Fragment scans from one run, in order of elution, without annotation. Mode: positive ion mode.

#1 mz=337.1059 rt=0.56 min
84.960 (6)  86.095 (6)  99.048 (8)  115.088 (6)  130.039 (6)
136.090 (7)  139.004 (7)  140.970 (7)  149.097 (7)  161.088 (7)
162.101 (6)  189.045 (7)  190.057 (12)  217.057 (8)  245.115 (6)
269.909 (6)  309.120 (7)  337.106 (100)

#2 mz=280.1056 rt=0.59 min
84.045 (18)  102.055 (4)  104.053 (29)  116.068 (9)  130.047 (6)
133.032 (57)  136.076 (8)  139.084 (4)  150.059 (100)  151.060 (19)
152.058 (7)  169.034 (6)  177.008 (5)  216.071 (9)  249.027 (5)
261.083 (8)  262.071 (15)  280.109 (18)

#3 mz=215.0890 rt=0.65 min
84.042 (7)  116.068 (27)  117.076 (6)  126.102 (8)  132.906 (10)
138.957 (8)  141.041 (12)  147.002 (9)  149.049 (8)  155.979 (8)
170.093 (8)  171.026 (10)  172.951 (8)  180.979 (8)  200.090 (7)
205.035 (8)  210.044 (7)  215.090 (100)

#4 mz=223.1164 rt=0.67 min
115.051 (2)  118.067 (3)  119.073 (12)  120.077 (6)  120.983 (3)
130.067 (3)  131.086 (3)  132.088 (3)  134.096 (3)  142.962 (2)
143.072 (2)  158.097 (25)  159.102 (2)  176.108 (100)  177.110 (15)
178.018 (2)  178.116 (2)  223.113 (10)

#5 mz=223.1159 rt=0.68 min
103.057 (1)  112.971 (1)  118.065 (4)  119.074 (12)  120.075 (3)
129.072 (2)  130.068 (2)  131.048 (2)  143.073 (3)  157.141 (1)
158.097 (20)  159.101 (2)  175.109 (1)  176.108 (100)  177.109 (14)
178.039 (1)  191.011 (1)  223.117 (6)

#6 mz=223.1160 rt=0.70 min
91.056 (2)  116.060 (2)  117.060 (1)  118.067 (2)  119.073 (10)
130.066 (3)  131.050 (3)  134.098 (1)  143.077 (2)  148.119 (1)
158.096 (14)  159.101 (1)  176.108 (100)  177.110 (9)  180.066 (1)
223.118 (8)

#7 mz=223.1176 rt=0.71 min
103.054 (2)  115.054 (2)  117.059 (2)  118.065 (2)  119.074 (8)
120.082 (2)  129.069 (1)  130.068 (3)  143.073 (3)  158.096 (16)
159.103 (3)  176.036 (1)  176.071 (2)  176.108 (100)  177.111 (13)
204.100 (1)  223.117 (6)

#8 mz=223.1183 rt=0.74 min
91.053 (1)  115.052 (2)  117.059 (2)  118.065 (3)  119.054 (1)
119.074 (8)  120.081 (3)  129.069 (3)  130.064 (2)  141.071 (1)
143.073 (1)  158.063 (2)  158.097 (16)  159.099 (3)  170.000 (1)
176.108 (100)  177.083 (1)  177.112 (12)

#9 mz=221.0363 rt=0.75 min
117.063 (1)  118.065 (4)  119.071 (5)  120.082 (1)  143.075 (2)
144.118 (1)  148.111 (1)  158.096 (22)  159.101 (2)  176.109 (100)
177.094 (1)  177.116 (2)  197.136 (1)

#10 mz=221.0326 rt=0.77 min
98.924 (3)  105.035 (3)  118.066 (5)  119.073 (9)  127.037 (3)
130.069 (5)  143.076 (5)  149.053 (3)  156.058 (3)  158.098 (18)
159.091 (4)  176.108 (100)  177.110 (5)  193.037 (3)  194.128 (4)
196.937 (3)  198.006 (3)  204.013 (3)

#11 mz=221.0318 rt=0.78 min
76.037 (4)  117.071 (3)  118.068 (3)  119.074 (15)  120.027 (4)
149.062 (4)  155.040 (4)  156.063 (4)  157.020 (5)  158.099 (24)
160.991 (3)  161.997 (4)  176.107 (100)  193.112 (7)  194.983 (4)
202.112 (3)  204.103 (4)  214.951 (3)

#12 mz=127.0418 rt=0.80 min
83.047 (7)  84.045 (8)  84.939 (5)  84.960 (58)  86.021 (9)
86.990 (8)  102.947 (5)  102.970 (17)  114.026 (7)  127.039 (100)

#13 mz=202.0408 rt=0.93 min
115.025 (24)  121.064 (38)  122.068 (14)  123.044 (23)  129.022 (43)
138.026 (100)  147.043 (12)  159.000 (12)  169.104 (12)  179.037 (28)
179.110 (12)  180.043 (28)  188.048 (20)  189.012 (14)  189.052 (16)
193.018 (27)  193.098 (16)  202.039 (31)

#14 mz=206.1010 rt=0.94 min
117.057 (3)  118.064 (9)  119.068 (1)  130.065 (2)  132.082 (5)
142.064 (1)  143.072 (7)  144.079 (11)  146.061 (36)  147.064 (4)
159.094 (5)  160.096 (1)  170.058 (6)  188.072 (100)  189.074 (11)

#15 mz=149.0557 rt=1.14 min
76.022 (63)  84.046 (43)  105.033 (100)  121.101 (43)  126.035 (69)
130.009 (31)  130.047 (37)  132.006 (92)  135.996 (55)

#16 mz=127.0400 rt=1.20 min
84.961 (47)  102.972 (19)  105.024 (6)  109.031 (4)  116.932 (5)
120.982 (5)  127.040 (100)

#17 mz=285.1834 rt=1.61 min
75.062 (5)  95.085 (5)  111.079 (5)  116.061 (6)  125.004 (5)
138.142 (6)  141.085 (5)  142.123 (100)  143.128 (11)  172.007 (8)
228.187 (5)  242.033 (5)  244.009 (5)  251.864 (5)  252.021 (7)
259.995 (6)  282.028 (10)  285.184 (51)

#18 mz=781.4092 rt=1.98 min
181.096 (14)  187.089 (13)  187.110 (27)  188.117 (14)  199.108 (39)
201.131 (11)  209.086 (12)  229.111 (13)  310.141 (11)  355.200 (35)
367.193 (14)  393.845 (12)  485.228 (12)  552.464 (14)  553.298 (19)
554.323 (13)  595.304 (11)  781.407 (100)

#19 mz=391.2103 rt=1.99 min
110.069 (6)  169.134 (7)  171.119 (7)  187.108 (100)  188.114 (10)
199.107 (13)  201.131 (9)  208.055 (7)  229.119 (24)  252.151 (7)
266.148 (7)  277.157 (14)  355.167 (8)  355.200 (16)  367.200 (33)
368.206 (11)  382.908 (7)  389.247 (8)

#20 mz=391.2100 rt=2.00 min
86.097 (9)  126.096 (11)  141.104 (13)  181.093 (12)  187.109 (100)
199.111 (23)  201.121 (11)  209.093 (10)  229.118 (40)  230.126 (11)
235.025 (8)  250.942 (13)  270.144 (8)  278.145 (8)  295.173 (10)
355.203 (14)  367.210 (23)  368.204 (10)

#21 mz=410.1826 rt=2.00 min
170.018 (13)  173.089 (10)  201.126 (10)  206.927 (14)  212.127 (11)
213.073 (10)  213.134 (21)  274.116 (23)  296.127 (21)  320.694 (17)
341.125 (11)  352.122 (11)  353.154 (11)  357.243 (10)  360.268 (12)
384.961 (10)  388.886 (12)  410.182 (100)

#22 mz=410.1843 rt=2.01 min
102.055 (6)  141.096 (6)  179.005 (7)  213.066 (6)  213.126 (9)
225.923 (5)  267.116 (6)  274.112 (6)  279.970 (7)  294.111 (7)
298.110 (8)  301.104 (6)  328.098 (6)  341.251 (7)  357.243 (10)
374.689 (7)  393.219 (7)  410.180 (100)

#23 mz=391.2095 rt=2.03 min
116.072 (5)  141.103 (12)  169.139 (6)  171.114 (12)  181.100 (10)
187.109 (100)  188.115 (8)  199.105 (19)  201.125 (17)  229.120 (25)
230.124 (7)  277.152 (7)  328.175 (4)  355.204 (6)  367.200 (24)
368.194 (6)  369.209 (4)  382.007 (5)

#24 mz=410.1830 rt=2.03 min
153.102 (5)  176.961 (5)  243.068 (5)  251.096 (5)  263.074 (5)
265.031 (9)  274.113 (9)  288.941 (5)  317.053 (5)  326.101 (5)
328.767 (5)  351.135 (9)  366.149 (5)  386.726 (5)  393.147 (8)
403.711 (5)  405.277 (7)  410.186 (100)

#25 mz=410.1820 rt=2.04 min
157.093 (6)  177.013 (5)  187.110 (8)  213.129 (14)  219.022 (5)
229.076 (5)  275.100 (6)  295.106 (5)  296.127 (10)  339.225 (6)
348.992 (6)  370.651 (6)  383.231 (6)  388.170 (10)  392.176 (5)
394.109 (5)  404.157 (7)  410.183 (100)

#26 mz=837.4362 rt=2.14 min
126.055 (12)  128.107 (30)  181.103 (11)  187.111 (71)  199.112 (24)
252.145 (10)  257.152 (33)  285.146 (30)  286.149 (16)  323.096 (10)
328.151 (10)  343.205 (10)  355.203 (38)  367.202 (42)  553.294 (34)
556.275 (10)  756.919 (11)  837.439 (100)

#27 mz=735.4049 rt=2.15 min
141.104 (18)  169.099 (32)  199.112 (21)  239.167 (10)  266.150 (17)
274.141 (70)  294.185 (22)  321.174 (12)  337.220 (10)  365.220 (17)
371.194 (100)  372.205 (32)  401.262 (12)  459.504 (10)  508.752 (11)
563.989 (10)  664.386 (11)  735.401 (95)

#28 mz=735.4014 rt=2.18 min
141.103 (16)  169.098 (21)  170.098 (7)  195.113 (12)  196.109 (6)
266.150 (13)  274.142 (34)  294.188 (7)  337.224 (17)  353.187 (7)
365.167 (6)  365.224 (12)  366.218 (9)  371.194 (100)  372.200 (26)
664.363 (10)  665.365 (6)  735.397 (88)

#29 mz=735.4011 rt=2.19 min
141.103 (9)  169.100 (27)  195.114 (12)  251.033 (5)  266.153 (39)
274.140 (20)  337.222 (12)  338.173 (6)  365.225 (7)  366.231 (6)
371.193 (54)  372.198 (25)  373.196 (7)  374.211 (5)  439.952 (6)
498.093 (7)  639.994 (6)  735.406 (100)

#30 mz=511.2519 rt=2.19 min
126.055 (62)  138.054 (33)  144.067 (51)  145.049 (10)  168.067 (12)
171.104 (10)  186.078 (77)  191.110 (14)  204.089 (100)  205.091 (18)
288.155 (28)  314.171 (13)  320.176 (13)  366.145 (24)  385.208 (67)
386.213 (41)  387.215 (12)  486.256 (14)

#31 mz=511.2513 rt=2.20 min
91.035 (13)  126.054 (31)  138.057 (17)  144.066 (43)  168.068 (18)
169.135 (24)  186.077 (25)  197.128 (16)  204.086 (100)  205.088 (14)
217.119 (15)  218.121 (13)  288.155 (25)  289.162 (11)  296.168 (16)
332.053 (12)  385.209 (76)  386.213 (15)

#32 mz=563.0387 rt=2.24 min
126.055 (8)  153.069 (3)  235.125 (3)  235.831 (4)  244.131 (4)
260.056 (3)  271.029 (9)  290.023 (3)  293.013 (100)  294.015 (19)
295.009 (17)  311.000 (6)  311.026 (10)  345.002 (4)  364.011 (5)
472.873 (4)  529.743 (3)  553.580 (4)

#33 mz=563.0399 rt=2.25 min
126.056 (4)  136.077 (3)  229.949 (3)  267.052 (3)  271.037 (4)
273.030 (4)  274.091 (4)  293.014 (100)  294.019 (29)  295.011 (12)
297.092 (3)  311.022 (8)  363.008 (4)  395.116 (3)  415.224 (4)
477.049 (5)  507.001 (3)  517.245 (3)

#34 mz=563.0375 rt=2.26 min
86.097 (5)  156.010 (8)  186.152 (4)  240.035 (5)  271.037 (5)
288.078 (5)  293.015 (100)  294.015 (11)  295.016 (10)  311.025 (12)
334.041 (4)  345.004 (6)  370.151 (4)  425.198 (7)  481.807 (4)
482.911 (4)  538.913 (4)  542.916 (6)

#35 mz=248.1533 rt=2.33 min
84.082 (7)  91.054 (12)  107.052 (10)  112.108 (12)  119.050 (14)
129.137 (15)  147.046 (11)  155.118 (51)  197.131 (10)  210.067 (8)
218.146 (6)  225.090 (100)  226.095 (12)  227.152 (19)  229.204 (34)
230.205 (19)  240.147 (14)  248.153 (85)

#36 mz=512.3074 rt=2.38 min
169.134 (11)  171.113 (12)  199.107 (16)  201.120 (9)  207.113 (9)
234.162 (9)  280.340 (9)  296.191 (8)  298.111 (10)  298.181 (44)
316.192 (8)  383.995 (12)  397.243 (56)  397.413 (8)  398.252 (27)
464.163 (9)  486.381 (11)  512.308 (100)

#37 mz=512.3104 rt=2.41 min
169.134 (12)  171.116 (11)  192.075 (6)  197.126 (8)  199.106 (18)
215.139 (12)  226.032 (6)  298.174 (34)  325.227 (7)  369.255 (6)
397.246 (55)  398.256 (6)  408.061 (9)  420.704 (6)  450.746 (8)
455.454 (8)  509.219 (9)  512.306 (100)

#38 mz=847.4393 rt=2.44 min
173.128 (27)  201.129 (19)  209.178 (11)  225.115 (12)  245.111 (23)
274.075 (12)  284.160 (12)  366.134 (11)  415.258 (21)  447.147 (12)
454.234 (12)  486.196 (12)  567.316 (15)  585.332 (12)  603.335 (21)
763.441 (13)  798.599 (14)  847.437 (100)

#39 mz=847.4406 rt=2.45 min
171.079 (4)  173.132 (11)  201.126 (14)  245.116 (14)  246.110 (7)
254.116 (4)  302.169 (8)  314.211 (10)  346.164 (4)  415.254 (13)
454.231 (4)  484.272 (8)  567.317 (5)  585.319 (10)  603.337 (22)
604.335 (7)  680.360 (4)  847.441 (100)

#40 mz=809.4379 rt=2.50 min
126.058 (5)  169.097 (7)  171.114 (11)  181.098 (18)  199.104 (8)
215.138 (42)  216.143 (8)  227.099 (6)  278.152 (6)  286.182 (6)
367.197 (22)  368.211 (7)  383.227 (21)  439.064 (6)  517.439 (5)
581.328 (29)  582.335 (9)  809.435 (100)

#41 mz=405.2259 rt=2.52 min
86.095 (10)  141.103 (16)  171.113 (22)  199.109 (16)  201.124 (22)
209.096 (7)  213.124 (8)  215.140 (100)  216.147 (13)  229.119 (43)
270.146 (9)  278.080 (7)  291.167 (10)  337.212 (9)  367.196 (38)
368.201 (15)  397.235 (8)  403.023 (7)

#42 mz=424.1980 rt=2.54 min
124.069 (8)  158.978 (10)  225.021 (9)  225.069 (9)  288.086 (10)
288.131 (36)  290.906 (9)  301.137 (11)  306.077 (9)  310.147 (16)
321.999 (9)  351.144 (9)  353.134 (14)  359.667 (17)  373.072 (12)
402.190 (11)  404.162 (10)  424.197 (100)

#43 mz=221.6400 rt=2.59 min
107.049 (100)  108.052 (4)  119.047 (5)  121.067 (15)  139.098 (5)
146.101 (4)  146.171 (6)  174.041 (5)  176.111 (5)  192.045 (5)
198.045 (6)  199.998 (8)  200.965 (6)  202.020 (5)  206.119 (37)
210.997 (4)  220.064 (5)  220.133 (5)

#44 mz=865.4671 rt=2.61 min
128.109 (24)  144.067 (10)  186.075 (10)  197.130 (10)  204.086 (16)
215.140 (100)  296.162 (16)  367.199 (22)  371.191 (15)  384.231 (12)
483.235 (14)  540.163 (16)  581.329 (19)  582.333 (14)  649.621 (16)
651.338 (16)  720.821 (10)  865.470 (58)

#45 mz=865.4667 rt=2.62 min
128.108 (11)  141.105 (6)  169.096 (7)  171.112 (11)  181.099 (12)
199.103 (11)  215.141 (62)  278.151 (7)  285.143 (14)  286.189 (7)
367.196 (25)  381.290 (7)  383.227 (22)  384.220 (6)  406.093 (6)
581.330 (18)  592.970 (7)  865.465 (100)

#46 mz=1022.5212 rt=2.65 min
167.119 (14)  212.128 (16)  245.155 (30)  294.184 (26)  314.177 (11)
317.103 (10)  342.203 (86)  366.145 (13)  371.210 (11)  388.148 (15)
405.913 (11)  562.581 (12)  624.027 (13)  635.368 (23)  681.315 (22)
681.362 (11)  932.432 (13)  1022.515 (100)

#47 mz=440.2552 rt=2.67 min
119.050 (8)  147.044 (55)  148.049 (10)  149.059 (6)  204.108 (5)
205.132 (5)  206.120 (38)  217.040 (7)  224.998 (10)  276.088 (5)
288.171 (6)  294.123 (5)  294.218 (31)  295.221 (9)  296.153 (5)
300.145 (5)  326.172 (5)  440.259 (100)

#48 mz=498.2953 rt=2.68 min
104.096 (4)  128.108 (29)  205.132 (6)  206.117 (28)  207.121 (6)
277.189 (6)  299.063 (4)  308.663 (4)  333.231 (4)  336.749 (4)
350.251 (7)  395.993 (4)  425.243 (4)  485.993 (4)  495.252 (5)
495.300 (4)  496.307 (5)  498.297 (100)

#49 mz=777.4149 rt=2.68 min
116.069 (11)  162.129 (9)  169.096 (11)  197.088 (8)  199.136 (8)
213.124 (100)  217.123 (12)  294.186 (14)  365.212 (20)  366.241 (9)
371.156 (8)  510.299 (20)  528.678 (9)  553.073 (11)  592.683 (8)
655.306 (9)  681.377 (9)  749.321 (9)

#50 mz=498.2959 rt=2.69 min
126.093 (7)  128.108 (41)  129.115 (10)  136.076 (5)  151.999 (5)
205.136 (15)  206.120 (28)  207.131 (9)  220.135 (5)  223.147 (8)
277.192 (17)  307.205 (6)  350.246 (7)  351.253 (6)  425.243 (6)
459.143 (8)  496.154 (6)  498.296 (100)

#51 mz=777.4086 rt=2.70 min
116.074 (7)  169.133 (9)  213.125 (100)  217.120 (24)  267.157 (6)
290.947 (7)  365.223 (9)  434.943 (7)  439.464 (6)  506.298 (6)
581.332 (7)  612.143 (7)  612.417 (7)  655.300 (10)  670.249 (7)
683.297 (10)  714.133 (8)  745.696 (8)

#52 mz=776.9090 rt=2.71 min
126.057 (10)  169.124 (12)  213.125 (100)  214.132 (17)  220.045 (9)
294.180 (20)  365.213 (22)  465.501 (11)  506.299 (18)  545.876 (12)
552.928 (11)  656.309 (13)  670.849 (13)  683.295 (13)  684.182 (10)
706.945 (10)  721.355 (17)  769.881 (11)

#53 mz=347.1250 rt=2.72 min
146.087 (7)  170.061 (7)  200.047 (8)  208.073 (7)  213.103 (10)
214.070 (8)  219.033 (8)  226.084 (16)  228.089 (8)  287.109 (8)
301.060 (12)  301.107 (13)  302.180 (10)  319.136 (9)  334.067 (49)
335.835 (9)  345.168 (10)  347.125 (100)

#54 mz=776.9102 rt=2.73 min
83.020 (9)  116.072 (16)  213.124 (100)  214.124 (27)  274.087 (8)
294.184 (14)  365.177 (8)  365.219 (26)  371.149 (12)  395.235 (13)
396.001 (10)  506.291 (10)  507.301 (13)  508.315 (11)  526.929 (9)
655.317 (14)  679.070 (9)  735.109 (9)

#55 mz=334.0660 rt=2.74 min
86.084 (51)  127.088 (58)  129.052 (49)  149.061 (51)  161.011 (100)
169.051 (73)  173.956 (82)  184.152 (49)  213.103 (78)  241.098 (76)
260.217 (76)  267.121 (67)  270.973 (51)  307.138 (56)  310.945 (53)
319.236 (64)  320.902 (69)  331.215 (80)

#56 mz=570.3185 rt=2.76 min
173.128 (51)  205.135 (63)  206.119 (65)  235.005 (65)  242.959 (58)
314.992 (56)  327.150 (56)  364.957 (49)  374.982 (53)  406.960 (58)
432.182 (51)  460.327 (58)  463.765 (51)  473.060 (56)  487.932 (51)
515.776 (51)  560.804 (75)  570.314 (100)

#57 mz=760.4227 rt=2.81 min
169.134 (19)  197.126 (44)  199.107 (12)  213.122 (12)  217.120 (41)
268.201 (15)  292.104 (18)  296.198 (38)  314.215 (11)  348.186 (20)
417.257 (14)  512.302 (12)  544.318 (76)  545.307 (14)  630.122 (13)
644.393 (14)  678.982 (13)  760.418 (100)

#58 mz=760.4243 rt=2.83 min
140.070 (6)  169.133 (24)  197.126 (17)  199.110 (6)  217.121 (31)
249.124 (5)  268.200 (9)  296.194 (19)  316.194 (14)  328.169 (6)
346.174 (5)  445.245 (15)  512.303 (9)  526.303 (5)  544.313 (42)
545.320 (21)  610.177 (5)  760.422 (100)

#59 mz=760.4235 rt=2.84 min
169.137 (47)  197.131 (44)  199.108 (13)  217.122 (21)  296.200 (18)
316.185 (25)  328.177 (11)  346.179 (16)  445.246 (18)  457.210 (10)
512.311 (11)  513.309 (9)  544.315 (61)  545.319 (29)  546.266 (9)
547.320 (8)  641.379 (9)  760.425 (100)

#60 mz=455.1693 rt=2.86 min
75.109 (9)  136.081 (12)  138.052 (11)  164.069 (10)  233.132 (10)
254.032 (11)  256.042 (10)  273.973 (9)  314.083 (15)  314.993 (10)
332.100 (100)  333.112 (24)  334.168 (13)  361.242 (14)  415.032 (13)
435.961 (11)  453.201 (14)  455.168 (15)

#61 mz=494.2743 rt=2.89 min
128.109 (48)  145.032 (29)  147.043 (100)  148.055 (17)  177.056 (57)
204.108 (27)  215.137 (17)  256.097 (25)  284.088 (17)  301.119 (38)
302.126 (21)  304.180 (18)  305.095 (19)  322.207 (23)  330.220 (22)
348.230 (43)  377.034 (18)  479.142 (42)

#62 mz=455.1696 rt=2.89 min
86.098 (8)  136.086 (7)  138.081 (7)  140.063 (14)  164.070 (17)
208.113 (7)  228.070 (9)  272.085 (7)  284.111 (7)  304.041 (7)
314.088 (12)  321.214 (7)  332.099 (100)  333.107 (8)  334.114 (7)
393.174 (9)  427.702 (7)  444.061 (7)

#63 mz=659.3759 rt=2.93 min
169.133 (37)  197.128 (26)  231.112 (15)  249.124 (11)  285.070 (11)
296.205 (47)  328.160 (12)  346.172 (11)  397.247 (9)  411.260 (43)
445.253 (21)  446.252 (13)  515.099 (9)  544.313 (100)  545.322 (29)
589.726 (10)  590.122 (12)  657.362 (42)

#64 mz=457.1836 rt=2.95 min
82.071 (4)  125.098 (5)  129.106 (5)  136.074 (9)  164.072 (16)
199.998 (4)  228.081 (15)  245.889 (5)  274.091 (8)  288.986 (5)
299.052 (5)  314.089 (19)  332.043 (7)  332.101 (100)  333.101 (17)
410.027 (6)  419.232 (7)  457.186 (11)

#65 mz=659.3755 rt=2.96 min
116.071 (10)  169.135 (21)  176.107 (13)  183.159 (7)  197.130 (30)
199.103 (8)  209.089 (8)  215.142 (14)  221.129 (9)  296.198 (25)
297.203 (9)  320.815 (7)  411.264 (18)  445.235 (9)  526.304 (11)
544.315 (100)  545.323 (32)  659.379 (56)

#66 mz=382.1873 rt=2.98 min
104.054 (7)  145.076 (9)  178.939 (7)  216.135 (11)  221.123 (7)
251.147 (8)  260.082 (11)  260.129 (100)  262.143 (8)  277.945 (8)
290.922 (9)  294.918 (7)  318.665 (10)  331.214 (10)  344.410 (10)
349.241 (13)  353.062 (10)  380.159 (8)

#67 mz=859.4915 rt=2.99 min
120.082 (10)  169.132 (17)  197.127 (12)  213.119 (19)  217.119 (33)
219.148 (15)  247.143 (34)  296.204 (16)  298.173 (15)  397.256 (12)
401.222 (11)  512.303 (12)  544.310 (12)  599.359 (9)  643.392 (11)
856.745 (13)  857.945 (10)  859.493 (100)

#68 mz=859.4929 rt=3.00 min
120.081 (10)  169.134 (14)  197.131 (43)  213.127 (13)  217.120 (29)
219.148 (14)  247.149 (15)  296.195 (26)  297.209 (11)  298.176 (16)
330.187 (10)  348.196 (11)  397.243 (20)  544.315 (17)  643.374 (27)
856.072 (9)  857.480 (10)  859.491 (100)

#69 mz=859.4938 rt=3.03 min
120.080 (12)  133.864 (11)  197.127 (63)  217.117 (31)  218.121 (16)
248.152 (12)  268.211 (13)  274.156 (12)  287.142 (13)  296.196 (22)
348.186 (17)  497.274 (13)  544.313 (24)  545.320 (14)  625.383 (12)
643.379 (24)  855.283 (13)  859.492 (100)

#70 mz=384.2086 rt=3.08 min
102.057 (7)  115.054 (6)  133.086 (19)  138.057 (6)  169.074 (6)
176.028 (6)  185.982 (8)  201.108 (6)  258.138 (19)  259.122 (10)
260.131 (100)  261.131 (29)  262.144 (7)  282.910 (7)  351.130 (6)
356.654 (7)  375.259 (6)  382.222 (17)

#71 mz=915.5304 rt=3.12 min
128.108 (5)  168.073 (4)  286.137 (4)  296.198 (5)  298.177 (5)
316.177 (4)  411.058 (4)  466.871 (3)  467.218 (100)  468.178 (3)
468.220 (32)  469.221 (11)  515.247 (4)  572.494 (3)  644.200 (4)
652.344 (5)  681.402 (5)  722.015 (4)

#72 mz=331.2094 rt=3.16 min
86.093 (9)  149.059 (22)  151.060 (9)  159.082 (10)  164.068 (8)
173.059 (11)  177.010 (8)  207.139 (9)  245.971 (8)  259.000 (9)
272.024 (10)  273.158 (9)  288.093 (12)  296.935 (13)  301.090 (9)
309.743 (11)  329.189 (25)  331.210 (100)

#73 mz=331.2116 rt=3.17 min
115.062 (12)  148.087 (8)  149.058 (15)  150.057 (8)  154.941 (9)
192.045 (9)  195.022 (10)  195.113 (11)  207.096 (8)  209.099 (16)
243.013 (11)  243.070 (9)  244.034 (11)  255.897 (8)  276.140 (12)
308.168 (9)  329.215 (9)  331.211 (100)

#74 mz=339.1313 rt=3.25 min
99.040 (5)  101.954 (5)  120.086 (5)  142.941 (4)  149.071 (5)
162.992 (6)  168.106 (5)  185.103 (4)  217.073 (15)  248.967 (7)
249.027 (4)  288.002 (7)  302.994 (5)  307.128 (5)  325.940 (5)
332.230 (4)  337.105 (100)  339.135 (65)

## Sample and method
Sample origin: Homo sapiens
Acquired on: impact
This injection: clinical group: healthy; time: day 0; method: C18 reverse phase, ESI positive, Maxis Impact HD; extract: ethanol-water (9:1); material: feces
Dataset: Malawi Legume Study
